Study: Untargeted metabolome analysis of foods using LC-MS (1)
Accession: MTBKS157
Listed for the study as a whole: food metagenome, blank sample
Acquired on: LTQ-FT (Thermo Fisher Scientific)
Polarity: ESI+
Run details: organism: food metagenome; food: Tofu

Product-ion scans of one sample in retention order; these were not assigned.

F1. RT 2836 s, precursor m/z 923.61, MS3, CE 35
Peak M/Z Relative
1 274.1784 105
2 393.2029 65
3 407.8919 55
4 713.4229 59
5 802.1870 150
6 806.2565 286
7 838.8746 168
8 847.3463 365
9 852.5210 210
10 854.3829 134
11 855.8221 108
12 858.3773 134
13 869.1143 144
14 872.6315 198
15 876.9263 59
16 880.5980 197
17 887.5803 202
18 890.6746 55
19 891.6030 209
20 892.7285 533
21 894.5163 123
22 897.9145 408
23 898.7242 443
24 899.6094 687
25 900.9941 260
26 901.7083 249
27 902.4845 73
28 904.7176 1000
29 905.6282 330
30 906.2534 166
31 908.0303 74
32 909.6229 217
33 910.8112 255
34 911.6794 666
35 912.3430 563
36 914.4332 129

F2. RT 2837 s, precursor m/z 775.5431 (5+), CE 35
Peak M/Z Relative
1 749.7890 48
2 927.1686 106
3 937.0142 341
4 940.4348 40
5 941.4308 83
6 944.9075 1000
7 952.0577 232
8 1958.3793 94
9 1969.3678 56

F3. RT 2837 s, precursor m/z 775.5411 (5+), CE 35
Peak M/Z Relative
1 749.8427 53
2 927.0176 80
3 937.0629 386
4 940.5422 53
5 941.3111 58
6 944.9853 1000
7 952.0598 220
8 1976.0514 91

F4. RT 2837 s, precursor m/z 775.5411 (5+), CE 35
Peak M/Z Relative
1 760.8007 41
2 927.1258 126
3 929.8964 46
4 936.8558 422
5 941.4055 84
6 944.8351 1000
7 951.8433 310
8 1918.2874 110

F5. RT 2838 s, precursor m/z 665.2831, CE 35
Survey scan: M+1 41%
Peak M/Z Relative
1 615.2731 123
2 647.1829 1000

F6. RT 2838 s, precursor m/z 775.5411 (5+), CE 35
Peak M/Z Relative
1 927.0391 66
2 927.8826 60
3 930.3635 47
4 936.9207 215
5 937.6049 148
6 940.5840 46
7 941.3246 61
8 944.4871 141
9 945.1114 1000
10 951.5425 71
11 952.1638 199
12 1948.9779 45
13 1966.9524 109
14 1981.7698 49
15 1998.6273 41

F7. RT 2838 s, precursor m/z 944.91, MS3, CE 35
Peak M/Z Relative
1 829.8727 43
2 868.7357 149
3 869.5870 63
4 872.8312 49
5 875.1169 54
6 876.7052 61
7 879.8066 54
8 889.5313 88
9 892.1563 47
10 893.7841 354
11 898.4213 1000
12 901.4536 125
13 902.9182 50
14 907.7028 98
15 908.3690 98
16 911.4070 98
17 912.3708 209
18 914.9614 51
19 915.9791 52
20 916.7426 86
21 918.1385 61
22 918.8355 61
23 919.7947 73
24 920.5612 41
25 921.5220 96
26 922.9933 122
27 925.9148 123
28 927.2584 88
29 929.1774 252
30 931.4092 58
31 932.9210 137
32 933.6559 77

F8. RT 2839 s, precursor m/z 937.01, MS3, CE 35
Peak M/Z Relative
1 337.5075 67
2 841.2408 86
3 858.3426 155
4 865.7451 112
5 869.5574 176
6 875.6400 53
7 880.1745 64
8 881.8069 83
9 883.2119 94
10 885.7410 1000
11 888.5130 80
12 890.0425 541
13 890.7480 628
14 894.5266 88
15 896.6994 116
16 899.7397 134
17 900.4147 201
18 904.9756 77
19 906.7461 149
20 908.3986 103
21 911.7728 191
22 914.2197 238
23 915.3397 154
24 916.4812 102
25 918.1260 66
26 919.0590 263
27 922.0750 102
28 925.7302 327

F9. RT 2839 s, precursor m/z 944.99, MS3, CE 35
Peak M/Z Relative
1 647.5408 47
2 865.6389 77
3 868.4193 74
4 870.2549 47
5 871.6703 67
6 882.8198 74
7 886.8282 78
8 891.0776 133
9 892.2202 85
10 893.8500 551
11 894.7355 52
12 896.1693 89
13 898.3461 1000
14 898.9558 449
15 900.8716 119
16 902.0161 74
17 903.5441 106
18 907.1544 79
19 908.3755 70
20 911.4089 72
21 912.0938 232
22 913.0853 43
23 915.0419 171
24 916.7651 146
25 919.2366 154
26 920.5122 51
27 921.6651 186
28 922.9218 45
29 923.6514 101
30 926.3729 193
31 929.3160 120
32 931.8148 45
33 933.1422 251
34 933.8997 260
35 935.7414 71

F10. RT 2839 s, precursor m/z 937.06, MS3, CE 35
Peak M/Z Relative
1 374.1100 46
2 564.7160 51
3 764.4880 101
4 811.6796 72
5 819.7401 93
6 838.9178 95
7 846.2938 161
8 848.0556 65
9 849.1187 51
10 854.9388 65
11 866.5219 137
12 883.6465 119
13 886.0462 198
14 890.0093 156
15 890.6780 1000
16 891.6306 91
17 895.6872 110
18 898.1097 175
19 900.4968 105
20 904.3017 123
21 904.9296 58
22 906.1447 109
23 907.5373 65
24 908.2957 144
25 910.2238 101
26 911.0624 53
27 912.1495 126
28 912.8339 109
29 913.5779 195
30 918.4993 171
31 919.1563 149
32 922.2332 114
33 925.7178 421
34 926.4502 56

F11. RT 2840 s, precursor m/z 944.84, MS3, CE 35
Peak M/Z Relative
1 811.4626 44
2 830.4459 50
3 850.7531 85
4 855.3410 49
5 861.0717 48
6 868.1176 62
7 869.6968 77
8 874.6243 62
9 876.1507 111
10 876.9391 52
11 879.2158 49
12 881.8910 62
13 890.8958 184
14 891.5570 202
15 893.8877 405
16 894.7717 65
17 898.2200 1000
18 898.8907 75
19 903.7601 126
20 907.7838 49
21 910.4584 56
22 912.0460 105
23 912.8946 84
24 914.7339 91
25 915.5382 121
26 919.0463 253
27 920.1889 149
28 921.7105 343
29 923.1251 43
30 926.2062 245
31 929.4908 184
32 930.8250 96
33 931.6755 49
34 933.2061 418
35 933.8251 141
36 935.8707 130

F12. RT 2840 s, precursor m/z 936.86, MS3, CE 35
Peak M/Z Relative
1 761.3056 42
2 797.3994 61
3 832.3001 128
4 844.1120 45
5 858.8072 135
6 861.5493 77
7 864.4793 84
8 866.9319 169
9 868.2709 124
10 871.7872 54
11 875.8814 105
12 879.3831 98
13 880.2148 128
14 883.2338 73
15 884.2164 123
16 885.9352 784
17 890.3345 1000
18 891.0128 118
19 893.7856 97
20 895.9955 202
21 897.7709 74
22 904.9251 406
23 908.4127 92
24 909.2475 137
25 910.6148 167
26 911.7277 322
27 912.4767 58
28 913.4514 83
29 914.5615 51
30 916.9555 102
31 918.2097 175
32 918.8913 186
33 921.5993 62
34 925.5556 545

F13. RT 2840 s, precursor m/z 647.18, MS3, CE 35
Peak M/Z Relative
1 615.2440 1000

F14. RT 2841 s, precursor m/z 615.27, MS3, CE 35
Peak M/Z Relative
1 249.9342 155
2 285.2554 203
3 301.2115 68
4 312.5987 58
5 313.2274 279
6 329.4381 63
7 447.6473 189
8 474.2515 476
9 475.2552 240
10 476.2289 187
11 492.1124 44
12 571.3777 219
13 573.3917 67
14 597.3643 1000
15 598.7068 65

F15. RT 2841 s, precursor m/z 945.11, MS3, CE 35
Peak M/Z Relative
1 833.9868 51
2 842.6157 50
3 869.9912 93
4 879.5628 56
5 882.3277 60
6 883.3184 94
7 887.0263 112
8 887.9210 61
9 891.7590 217
10 893.9329 775
11 894.6592 147
12 896.8618 65
13 898.4085 1000
14 899.1546 308
15 900.6722 158
16 901.4205 66
17 904.5762 78
18 905.9952 64
19 908.0734 73
20 911.9392 344
21 912.7550 393
22 913.7386 54
23 914.7457 123
24 916.5436 79
25 919.4833 163
26 921.4003 150
27 922.4865 111
28 925.4778 172
29 926.2170 249
30 928.7573 142
31 929.3718 137
32 930.4980 181
33 931.5621 94
34 933.5190 605
35 934.2164 56
36 936.2901 169

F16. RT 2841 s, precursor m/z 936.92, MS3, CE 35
Peak M/Z Relative
1 819.1005 50
2 829.6148 70
3 851.5500 47
4 852.8444 77
5 858.6177 160
6 859.8480 104
7 872.0001 58
8 873.0893 90
9 883.5314 85
10 884.6164 44
11 885.7566 171
12 886.7550 172
13 890.3916 1000
14 891.2147 88
15 895.7333 42
16 897.9368 169
17 898.9577 55
18 904.3290 67
19 905.2756 180
20 906.8018 157
21 907.7186 99
22 908.6860 87
23 911.4916 250
24 912.9023 65
25 913.6855 127
26 915.1858 121
27 916.2329 41
28 918.2487 388
29 919.1499 165
30 921.3279 70
31 925.1400 353
32 926.5201 173
33 927.7736 191
34 928.6343 72

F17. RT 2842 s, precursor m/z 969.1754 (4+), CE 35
Peak M/Z Relative
1 916.2471 129
2 918.7380 182
3 923.2426 918
4 927.2703 66
5 936.5585 70
6 937.2626 93
7 939.7281 72
8 944.9631 225
9 946.1773 86
10 946.9039 111
11 950.5285 79
12 951.1614 154
13 952.2339 118
14 953.3426 62
15 954.2651 74
16 958.2891 182
17 1139.3828 209
18 1155.8981 59
19 1186.1285 60
20 1187.1770 59
21 1191.5337 62
22 1192.3051 179
23 1195.0947 75
24 1195.7705 116
25 1196.9973 71
26 1200.8468 222
27 1201.6261 1000
28 1235.7009 81
29 1253.2659 76
30 1253.9905 61
31 1259.3137 350
32 1260.0586 78
33 1268.6338 70
34 1893.9592 234
35 1968.2601 79
36 1980.1125 65

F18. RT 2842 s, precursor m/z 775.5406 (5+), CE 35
Peak M/Z Relative
1 760.7669 44
2 927.1662 142
3 932.5532 41
4 936.8691 365
5 937.9548 42
6 940.8957 65
7 941.6140 42
8 944.8309 1000
9 951.8427 273
10 1962.6614 82

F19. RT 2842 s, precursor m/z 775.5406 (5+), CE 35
Peak M/Z Relative
1 927.2224 121
2 937.1298 399
3 940.5242 41
4 941.4019 43
5 945.0486 1000
6 951.5649 103
7 952.2787 189
8 1989.1594 53

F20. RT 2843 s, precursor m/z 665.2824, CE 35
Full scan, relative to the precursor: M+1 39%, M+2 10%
Peak M/Z Relative
1 615.2473 112
2 633.2767 40
3 647.2193 1000

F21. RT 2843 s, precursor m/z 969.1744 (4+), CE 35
Peak M/Z Relative
1 915.9901 80
2 918.5003 207
3 920.2115 47
4 922.9494 579
5 925.6299 46
6 932.0671 55
7 936.8270 117
8 937.7715 80
9 939.8662 61
10 943.4819 57
11 944.8872 188
12 946.3140 105
13 950.6448 134
14 951.7388 89
15 953.6419 87
16 957.9911 106
17 958.6003 80
18 1139.2766 153
19 1155.5221 98
20 1186.7036 101
21 1191.9935 202
22 1195.3894 114
23 1196.9700 63
24 1201.2789 1000
25 1235.7168 49
26 1243.4983 47
27 1250.0146 58
28 1253.2065 84
29 1254.3506 49
30 1259.3655 227
31 1268.7014 98
32 1915.7488 48
33 1940.2897 101
34 1968.2317 47
35 1976.9319 239
36 1982.5499 82

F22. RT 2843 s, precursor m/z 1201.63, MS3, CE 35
Peak M/Z Relative
1 914.3071 90
2 1018.6157 91
3 1067.6725 83
4 1094.7740 115
5 1106.4647 193
6 1111.5938 83
7 1115.9152 101
8 1117.8828 199
9 1118.6050 101
10 1124.3099 129
11 1130.0500 489
12 1130.7688 83
13 1133.2915 146
14 1139.1772 1000
15 1140.1050 281
16 1142.5466 94
17 1146.2313 337
18 1148.7766 110
19 1155.6406 751
20 1156.3641 184
21 1157.9474 145
22 1162.3544 167
23 1163.2310 134
24 1164.8884 99
25 1168.9353 174
26 1170.7242 222
27 1172.2766 242
28 1175.5685 84
29 1177.5090 100
30 1180.3789 541
31 1181.3621 273
32 1183.0034 146
33 1185.5220 243
34 1186.2864 887
35 1187.1616 238
36 1189.2246 136

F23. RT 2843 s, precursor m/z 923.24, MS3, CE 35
Peak M/Z Relative
1 308.6029 72
2 425.9911 45
3 462.8601 54
4 760.1668 147
5 777.3307 52
6 858.4243 304
7 865.8445 325
8 875.2162 314
9 879.4537 253
10 886.4857 223
11 888.0859 389
12 890.4353 166
13 891.2889 382
14 893.3455 591
15 894.0428 243
16 894.6950 220
17 898.0422 1000
18 898.8789 267
19 899.9103 996
20 901.9199 157
21 904.3755 776
22 905.7717 269
23 908.0788 152
24 911.5171 417
25 912.4067 328
26 914.3342 305

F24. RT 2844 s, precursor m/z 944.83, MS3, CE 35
Peak M/Z Relative
1 865.6113 47
2 868.1647 43
3 869.3098 181
4 870.2542 131
5 871.8054 48
6 874.1047 76
7 876.4221 100
8 879.5136 66
9 880.3748 48
10 884.3408 46
11 885.6113 46
12 887.0663 84
13 889.3578 146
14 891.4467 128
15 893.9202 129
16 898.3843 1000
17 901.1583 74
18 905.2557 48
19 912.1151 91
20 914.8705 270
21 915.5150 62
22 916.4146 100
23 917.0785 152
24 918.3273 41
25 919.0182 78
26 920.1613 91
27 921.3984 197
28 922.4696 111
29 924.9754 70
30 925.9775 203
31 926.9603 72
32 927.6042 49
33 929.5243 70
34 933.2249 301

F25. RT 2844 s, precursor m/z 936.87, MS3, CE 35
Peak M/Z Relative
1 826.9258 42
2 860.1301 52
3 860.9744 45
4 863.1425 64
5 865.7824 99
6 871.4543 117
7 872.8307 117
8 881.8239 44
9 883.5707 124
10 885.6798 120
11 888.5788 98
12 890.2409 1000
13 891.0071 340
14 892.9809 98
15 900.2549 66
16 902.4905 128
17 903.5328 73
18 904.2522 60
19 905.3154 202
20 907.3110 245
21 908.8510 63
22 913.3322 45
23 914.9592 138
24 917.9839 228
25 918.6650 216
26 925.5346 406
27 926.4182 63

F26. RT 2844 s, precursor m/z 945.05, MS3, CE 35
Peak M/Z Relative
1 758.4927 47
2 851.4269 40
3 866.3680 57
4 872.1486 52
5 876.7827 94
6 880.1313 109
7 880.8986 47
8 881.8238 55
9 885.4443 72
10 887.1005 164
11 891.7270 299
12 893.9174 188
13 894.5928 71
14 898.5444 1000
15 900.3626 73
16 902.1140 40
17 904.0298 91
18 907.3608 93
19 908.1938 280
20 912.5424 244
21 914.4869 60
22 915.3084 101
23 916.5098 238
24 917.9103 121
25 919.5975 161
26 921.6440 492
27 926.0255 246
28 927.4570 104
29 929.9578 102
30 933.4783 497
31 936.2691 82

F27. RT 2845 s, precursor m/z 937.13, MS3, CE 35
Peak M/Z Relative
1 818.5617 109
2 861.5878 88
3 862.4492 81
4 865.0868 198
5 873.9887 108
6 879.7483 65
7 882.1286 48
8 883.4731 277
9 885.8848 452
10 886.8122 107
11 890.2480 1000
12 890.8768 770
13 891.6342 98
14 892.9932 60
15 894.7513 41
16 895.4636 141
17 900.7891 231
18 903.8432 80
19 905.2728 118
20 906.4551 90
21 907.4268 576
22 909.1494 145
23 911.1434 108
24 913.9937 349
25 915.0434 436
26 915.7570 159
27 916.7187 131
28 918.3124 93
29 919.3112 248
30 921.6721 214
31 922.6581 84
32 923.9713 120
33 926.0372 350
34 927.5349 66

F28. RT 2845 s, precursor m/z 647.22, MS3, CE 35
Peak M/Z Relative
1 615.3199 1000

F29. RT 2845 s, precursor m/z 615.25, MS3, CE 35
Peak M/Z Relative
1 173.9635 92
2 192.1389 136
3 268.3117 169
4 269.3273 111
5 285.3533 120
6 313.2387 186
7 330.6660 69
8 430.2807 80
9 456.1752 112
10 474.3780 642
11 475.4214 354
12 476.2332 67
13 555.4390 48
14 571.5734 172
15 573.3788 260
16 579.2719 420
17 597.4849 1000

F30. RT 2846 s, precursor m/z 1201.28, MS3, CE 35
Peak M/Z Relative
1 649.5961 51
2 1066.0166 57
3 1069.3519 59
4 1071.6228 84
5 1082.4944 49
6 1092.9868 80
7 1099.3567 71
8 1107.4493 83
9 1118.3550 75
10 1123.7294 82
11 1124.6727 50
12 1130.0630 883
13 1133.3374 78
14 1139.3447 1000
15 1143.1215 58
16 1146.3394 63
17 1147.1936 61
18 1149.1068 163
19 1153.7825 132
20 1154.6312 51
21 1155.7615 473
22 1158.1011 57
23 1159.3262 89
24 1162.4736 94
25 1164.8123 85
26 1171.1814 123
27 1172.0757 271
28 1177.7375 147
29 1179.9000 191
30 1180.6406 156
31 1181.3295 95
32 1183.2209 76
33 1186.2673 649
34 1186.9653 235
35 1189.7765 78
36 1192.1879 154

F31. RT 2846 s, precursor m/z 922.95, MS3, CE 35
Peak M/Z Relative
1 285.7616 45
2 737.1741 141
3 788.8290 248
4 797.3951 97
5 841.0316 84
6 844.6097 297
7 854.9841 63
8 871.6354 342
9 876.6199 90
10 877.3446 74
11 878.9209 128
12 880.6993 231
13 883.5971 257
14 885.3789 256
15 887.1234 151
16 890.4503 624
17 891.6274 450
18 892.3803 236
19 893.0489 229
20 893.7875 83
21 894.5067 106
22 897.4688 141
23 898.7297 88
24 899.9091 910
25 904.0950 194
26 907.3963 165
27 909.0071 307
28 911.7435 1000
29 913.5366 190

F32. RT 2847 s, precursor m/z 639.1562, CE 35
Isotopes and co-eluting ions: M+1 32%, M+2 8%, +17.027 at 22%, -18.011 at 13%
Peak M/Z Relative
1 187.0618 152
2 206.2374 222
3 207.1632 383
4 229.0368 46
5 289.2532 51
6 338.8975 88
7 345.1639 229
8 359.2517 72
9 373.0753 199
10 412.0919 91
11 414.9506 285
12 432.3173 117
13 440.3086 43
14 440.9764 51
15 444.9549 134
16 499.2377 55
17 522.2485 40
18 535.2562 44
19 549.1254 178
20 578.9906 55
21 589.6548 208
22 592.3060 120
23 593.3505 468
24 597.4554 123
25 612.2048 90
26 621.0455 1000

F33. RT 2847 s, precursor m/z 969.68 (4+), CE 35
Peak M/Z Relative
1 893.4165 65
2 916.3110 92
3 918.6130 205
4 920.0703 64
5 923.2145 1000
6 925.8110 98
7 937.5046 75
8 939.6375 86
9 940.6183 109
10 944.5805 100
11 945.2363 159
12 946.5684 194
13 950.8548 191
14 951.7595 142
15 953.2158 103
16 958.3677 247
17 1139.2755 163
18 1139.9589 123
19 1155.6853 140
20 1186.7208 105
21 1191.9893 218
22 1192.7478 107
23 1195.1248 96
24 1195.9609 139
25 1197.2410 73
26 1201.0969 604
27 1201.8625 711
28 1236.1000 126
29 1249.6158 63
30 1253.6667 120
31 1259.0125 87
32 1259.9275 297
33 1268.9536 147
34 1904.6583 104
35 1986.1945 214
36 1995.7063 162

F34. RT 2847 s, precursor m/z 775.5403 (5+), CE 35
Peak M/Z Relative
1 916.5601 45
2 926.9810 80
3 930.0016 45
4 936.9931 350
5 940.1779 51
6 941.3179 81
7 944.8465 1000
8 951.1898 47
9 952.0090 285
10 1874.4188 46
11 1937.6136 106
12 1958.4587 47
13 1992.9138 73

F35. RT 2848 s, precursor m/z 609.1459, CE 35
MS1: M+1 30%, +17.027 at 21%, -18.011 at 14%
Peak M/Z Relative
1 411.0930 86
2 415.0527 53
3 436.2047 40
4 452.3596 90
5 573.3112 110
6 581.0834 62
7 590.2618 77
8 591.2119 1000

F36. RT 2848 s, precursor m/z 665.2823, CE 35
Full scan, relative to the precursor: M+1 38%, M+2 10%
Peak M/Z Relative
1 615.3022 205
2 629.3389 44
3 633.1555 114
4 646.6867 95
5 647.3140 1000

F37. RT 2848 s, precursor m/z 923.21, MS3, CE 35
Peak M/Z Relative
1 255.9907 45
2 336.7682 48
3 786.9548 59
4 851.4620 257
5 854.5748 239
6 869.1473 179
7 873.4917 550
8 875.0235 153
9 876.2734 665
10 881.1772 387
11 882.7706 96
12 883.4086 372
13 890.1985 346
14 892.9018 751
15 893.8672 537
16 897.2655 325
17 898.6546 1000
18 899.5570 269
19 900.3382 523
20 904.3342 324
21 907.5522 550
22 914.5543 233

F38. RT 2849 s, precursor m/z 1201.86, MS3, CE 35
Peak M/Z Relative
1 991.7456 152
2 1078.7710 55
3 1093.4741 81
4 1094.8218 71
5 1107.3059 104
6 1108.6799 67
7 1117.7723 65
8 1120.7418 66
9 1125.4492 53
10 1129.8821 222
11 1130.7175 55
12 1135.7771 66
13 1139.6270 1000
14 1141.4934 71
15 1144.7396 73
16 1146.3170 85
17 1149.7131 155
18 1156.1682 350
19 1158.1740 194
20 1163.2434 200
21 1164.1108 58
22 1165.1536 83
23 1165.9464 167
24 1166.8799 62
25 1168.0432 84
26 1168.7504 103
27 1171.6451 111
28 1176.8046 58
29 1178.5029 171
30 1180.8599 256
31 1183.1599 263
32 1183.9836 84
33 1184.7756 56
34 1186.3562 421
35 1187.1506 212
36 1190.1017 101

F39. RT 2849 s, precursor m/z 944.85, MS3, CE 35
Peak M/Z Relative
1 843.8031 103
2 867.6613 96
3 869.7682 68
4 875.1661 59
5 883.7469 42
6 886.8376 58
7 889.2556 73
8 891.2670 130
9 891.9979 45
10 893.8658 378
11 898.2169 1000
12 898.8502 225
13 900.8091 166
14 903.2763 77
15 904.0643 111
16 907.9164 105
17 911.9173 97
18 912.6245 316
19 916.2373 40
20 916.9549 118
21 918.1992 48
22 918.9748 57
23 920.8755 96
24 921.6302 121
25 922.9902 162
26 926.2029 166
27 929.3206 109
28 933.0837 344
29 933.8687 135

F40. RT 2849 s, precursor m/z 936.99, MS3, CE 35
Peak M/Z Relative
1 655.9736 71
2 833.9146 130
3 860.9617 68
4 868.6416 62
5 874.5003 65
6 878.7533 89
7 883.2637 213
8 885.7098 166
9 890.3641 1000
10 899.5084 59
11 905.6689 232
12 907.8029 161
13 910.2443 87
14 912.2383 447
15 913.4630 221
16 914.1475 104
17 917.9976 251
18 919.4102 198
19 920.7380 50
20 923.3919 183
21 925.2379 970
22 925.9831 138
23 929.1205 50
